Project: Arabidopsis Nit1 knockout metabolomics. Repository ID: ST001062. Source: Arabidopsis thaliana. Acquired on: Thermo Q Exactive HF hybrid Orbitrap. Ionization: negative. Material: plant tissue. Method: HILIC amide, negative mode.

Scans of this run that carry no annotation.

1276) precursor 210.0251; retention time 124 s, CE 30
#m/z (Th)	Relative intensity
61.987	1.00

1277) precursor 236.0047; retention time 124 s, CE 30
#m/z (Th)	Relative intensity
61.987	1.00
214.255	0.05

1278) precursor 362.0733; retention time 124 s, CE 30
#m/z (Th)	Relative intensity
61.987	1.00
137.023	0.10

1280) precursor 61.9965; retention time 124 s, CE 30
#m/z (Th)	Relative intensity
61.987	1.00

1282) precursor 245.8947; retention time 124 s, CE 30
#m/z (Th)	Relative intensity
61.987	1.00
199.901	0.37
245.895	0.37

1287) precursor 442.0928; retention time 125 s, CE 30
#m/z (Th)	Relative intensity
61.987	1.00

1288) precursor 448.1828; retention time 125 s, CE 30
#m/z (Th)	Relative intensity
61.987	1.00

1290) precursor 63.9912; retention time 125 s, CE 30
#m/z (Th)	Relative intensity
63.991	1.00

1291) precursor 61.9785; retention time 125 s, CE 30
#m/z (Th)	Relative intensity
61.987	1.00

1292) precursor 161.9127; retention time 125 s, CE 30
#m/z (Th)	Relative intensity
61.987	0.30
115.920	1.00
161.913	0.29

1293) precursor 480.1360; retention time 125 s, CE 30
#m/z (Th)	Relative intensity
61.987	1.00

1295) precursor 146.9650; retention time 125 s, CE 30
#m/z (Th)	Relative intensity
61.987	1.00
87.008	0.16

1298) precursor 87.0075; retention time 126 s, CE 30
#m/z (Th)	Relative intensity
62.445	0.04
63.668	0.04
72.992	0.17
75.510	0.04
78.330	0.04
87.007	1.00

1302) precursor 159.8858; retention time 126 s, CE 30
#m/z (Th)	Relative intensity
61.987	1.00
113.925	0.14
159.886	0.49

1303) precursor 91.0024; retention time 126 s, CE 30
#m/z (Th)	Relative intensity
55.511	1.00
55.730	0.89
75.971	1.00
76.796	0.95
81.953	0.91

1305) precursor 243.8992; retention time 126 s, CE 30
#m/z (Th)	Relative intensity
61.987	1.00
197.906	0.42
243.899	0.40

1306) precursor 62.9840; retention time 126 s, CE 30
#m/z (Th)	Relative intensity
62.984	1.00
62.991	0.30

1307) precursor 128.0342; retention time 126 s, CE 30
#m/z (Th)	Relative intensity
57.679	0.02
85.827	0.02
128.034	1.00

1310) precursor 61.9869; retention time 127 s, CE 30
#m/z (Th)	Relative intensity
61.987	1.00

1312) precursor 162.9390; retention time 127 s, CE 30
#m/z (Th)	Relative intensity
61.987	1.00
116.920	0.19

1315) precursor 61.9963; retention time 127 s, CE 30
#m/z (Th)	Relative intensity
61.987	1.00

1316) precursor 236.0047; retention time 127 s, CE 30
#m/z (Th)	Relative intensity
61.987	1.00

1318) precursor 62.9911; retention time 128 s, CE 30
#m/z (Th)	Relative intensity
62.984	1.00
62.991	0.30

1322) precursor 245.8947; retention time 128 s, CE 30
#m/z (Th)	Relative intensity
61.987	1.00
199.901	0.40
245.895	0.37

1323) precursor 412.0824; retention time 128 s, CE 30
#m/z (Th)	Relative intensity
61.987	1.00

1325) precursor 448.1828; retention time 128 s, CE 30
#m/z (Th)	Relative intensity
61.987	1.00

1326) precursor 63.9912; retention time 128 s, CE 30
#m/z (Th)	Relative intensity
63.991	1.00

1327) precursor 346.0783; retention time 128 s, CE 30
#m/z (Th)	Relative intensity
61.987	1.00

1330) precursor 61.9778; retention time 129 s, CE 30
#m/z (Th)	Relative intensity
61.987	1.00

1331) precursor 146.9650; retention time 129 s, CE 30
#m/z (Th)	Relative intensity
59.013	0.07
61.987	1.00
87.007	0.27

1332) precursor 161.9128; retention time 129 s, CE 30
#m/z (Th)	Relative intensity
61.987	0.22
115.920	1.00
161.913	0.30

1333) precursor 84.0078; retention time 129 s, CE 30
#m/z (Th)	Relative intensity
55.742	1.00
64.047	0.91
69.574	0.86

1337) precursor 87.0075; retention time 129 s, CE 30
#m/z (Th)	Relative intensity
59.013	0.04
66.002	0.02
72.992	0.13
87.008	1.00

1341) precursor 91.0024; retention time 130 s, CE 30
#m/z (Th)	Relative intensity
56.135	0.89
59.134	0.88
83.953	1.00

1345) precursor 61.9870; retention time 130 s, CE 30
#m/z (Th)	Relative intensity
61.987	1.00

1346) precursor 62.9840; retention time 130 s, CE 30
#m/z (Th)	Relative intensity
62.984	1.00
62.991	0.30

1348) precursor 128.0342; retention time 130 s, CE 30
#m/z (Th)	Relative intensity
52.784	0.02
53.133	0.02
65.197	0.02
74.042	0.02
87.580	0.02
116.814	0.02
128.034	1.00

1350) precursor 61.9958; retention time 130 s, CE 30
#m/z (Th)	Relative intensity
61.987	1.00

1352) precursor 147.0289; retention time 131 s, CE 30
#m/z (Th)	Relative intensity
59.013	0.07
61.987	1.00
87.007	0.31

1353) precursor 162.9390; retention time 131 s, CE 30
#m/z (Th)	Relative intensity
61.987	1.00
116.920	0.18

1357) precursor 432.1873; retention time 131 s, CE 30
#m/z (Th)	Relative intensity
61.987	1.00

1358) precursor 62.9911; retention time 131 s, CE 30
#m/z (Th)	Relative intensity
62.984	1.00
62.991	0.30

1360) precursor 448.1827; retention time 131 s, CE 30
#m/z (Th)	Relative intensity
61.987	1.00

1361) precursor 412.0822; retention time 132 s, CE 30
#m/z (Th)	Relative intensity
61.987	1.00

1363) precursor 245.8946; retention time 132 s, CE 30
#m/z (Th)	Relative intensity
61.987	1.00
199.901	0.41
245.895	0.42

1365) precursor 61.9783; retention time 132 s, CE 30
#m/z (Th)	Relative intensity
61.987	1.00

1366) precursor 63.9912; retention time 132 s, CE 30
#m/z (Th)	Relative intensity
63.991	1.00

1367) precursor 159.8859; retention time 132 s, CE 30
#m/z (Th)	Relative intensity
61.987	1.00
113.925	0.10
159.886	0.54

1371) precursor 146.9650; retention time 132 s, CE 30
#m/z (Th)	Relative intensity
61.987	1.00
87.008	0.31

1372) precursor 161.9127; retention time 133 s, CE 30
#m/z (Th)	Relative intensity
61.987	0.34
115.920	1.00
161.913	0.28

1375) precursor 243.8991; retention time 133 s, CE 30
#m/z (Th)	Relative intensity
61.987	1.00
197.906	0.44
243.899	0.44

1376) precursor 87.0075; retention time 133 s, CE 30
#m/z (Th)	Relative intensity
59.012	0.06
69.041	0.02
72.992	0.14
87.008	1.00

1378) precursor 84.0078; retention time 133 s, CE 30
#m/z (Th)	Relative intensity
63.007	1.00
64.035	0.89
70.954	0.81
70.993	0.72
74.940	0.76
77.962	0.69
84.008	0.67

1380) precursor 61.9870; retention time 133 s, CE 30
#m/z (Th)	Relative intensity
61.987	1.00

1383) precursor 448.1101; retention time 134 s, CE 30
#m/z (Th)	Relative intensity
61.987	1.00

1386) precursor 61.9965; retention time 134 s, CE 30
#m/z (Th)	Relative intensity
61.987	1.00

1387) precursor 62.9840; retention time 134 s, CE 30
#m/z (Th)	Relative intensity
62.984	1.00
62.991	0.32

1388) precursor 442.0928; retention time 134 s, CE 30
#m/z (Th)	Relative intensity
61.987	1.00
190.032	0.04
217.044	0.12

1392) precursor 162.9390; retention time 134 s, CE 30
#m/z (Th)	Relative intensity
61.987	1.00
116.920	0.19

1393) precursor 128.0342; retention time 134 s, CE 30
#m/z (Th)	Relative intensity
74.519	0.02
114.730	0.02
128.034	1.00

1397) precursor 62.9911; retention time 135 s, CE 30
#m/z (Th)	Relative intensity
62.984	1.00
62.991	0.31

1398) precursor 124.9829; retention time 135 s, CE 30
#m/z (Th)	Relative intensity
50.191	0.18
56.250	0.16
61.987	1.00
97.023	0.19

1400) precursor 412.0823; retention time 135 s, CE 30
#m/z (Th)	Relative intensity
61.987	1.00
187.033	0.06

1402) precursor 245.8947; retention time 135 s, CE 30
#m/z (Th)	Relative intensity
61.987	1.00
199.901	0.40
245.895	0.39

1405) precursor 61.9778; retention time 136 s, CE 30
#m/z (Th)	Relative intensity
61.987	1.00

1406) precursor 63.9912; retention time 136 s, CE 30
#m/z (Th)	Relative intensity
63.991	1.00

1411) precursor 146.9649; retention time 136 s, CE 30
#m/z (Th)	Relative intensity
61.987	1.00
87.008	0.27

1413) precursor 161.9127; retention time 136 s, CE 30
#m/z (Th)	Relative intensity
61.987	0.15
115.920	1.00
161.913	0.29

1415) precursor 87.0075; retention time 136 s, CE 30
#m/z (Th)	Relative intensity
59.012	0.06
72.992	0.13
81.875	0.02
82.083	0.02
87.008	1.00

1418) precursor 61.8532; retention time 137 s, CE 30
#m/z (Th)	Relative intensity
61.987	1.00

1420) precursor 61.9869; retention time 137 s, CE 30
#m/z (Th)	Relative intensity
61.987	1.00

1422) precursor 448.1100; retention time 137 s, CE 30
#m/z (Th)	Relative intensity
61.987	1.00

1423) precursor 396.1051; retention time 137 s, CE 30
#m/z (Th)	Relative intensity
61.987	1.00

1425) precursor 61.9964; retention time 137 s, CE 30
#m/z (Th)	Relative intensity
61.987	1.00

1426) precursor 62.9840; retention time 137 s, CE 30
#m/z (Th)	Relative intensity
62.984	1.00
62.991	0.30

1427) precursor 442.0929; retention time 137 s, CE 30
#m/z (Th)	Relative intensity
61.987	1.00
190.033	0.04
217.044	0.13

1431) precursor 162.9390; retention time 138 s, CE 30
#m/z (Th)	Relative intensity
61.987	1.00
116.920	0.21

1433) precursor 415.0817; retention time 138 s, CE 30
#m/z (Th)	Relative intensity
61.987	1.00

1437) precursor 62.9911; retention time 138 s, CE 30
#m/z (Th)	Relative intensity
62.984	1.00
62.991	0.30

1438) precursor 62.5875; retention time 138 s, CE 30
#m/z (Th)	Relative intensity
61.987	1.00
62.984	0.03
62.991	0.01

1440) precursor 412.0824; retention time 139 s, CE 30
#m/z (Th)	Relative intensity
61.987	1.00
160.022	0.04
187.033	0.20
349.087	0.03

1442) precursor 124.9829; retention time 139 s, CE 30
#m/z (Th)	Relative intensity
50.411	0.63
51.137	0.71
61.987	1.00
117.939	0.69
119.641	0.65

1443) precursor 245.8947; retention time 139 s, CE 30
#m/z (Th)	Relative intensity
61.987	1.00
199.901	0.41
245.895	0.36

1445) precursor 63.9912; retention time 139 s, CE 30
#m/z (Th)	Relative intensity
63.991	1.00

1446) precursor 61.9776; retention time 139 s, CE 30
#m/z (Th)	Relative intensity
61.987	1.00

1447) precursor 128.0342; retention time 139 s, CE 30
#m/z (Th)	Relative intensity
54.356	0.02
61.146	0.02
82.028	0.03
106.566	0.02
128.034	1.00

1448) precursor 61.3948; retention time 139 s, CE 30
#m/z (Th)	Relative intensity
61.395	1.00
61.851	0.36
61.855	0.43
61.882	0.13

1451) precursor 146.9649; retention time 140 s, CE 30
#m/z (Th)	Relative intensity
61.987	1.00
87.008	0.27

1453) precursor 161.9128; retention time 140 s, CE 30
#m/z (Th)	Relative intensity
61.987	0.13
115.920	1.00
161.913	0.28

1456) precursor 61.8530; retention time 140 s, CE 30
#m/z (Th)	Relative intensity
61.987	1.00

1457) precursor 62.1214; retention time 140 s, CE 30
#m/z (Th)	Relative intensity
61.987	1.00
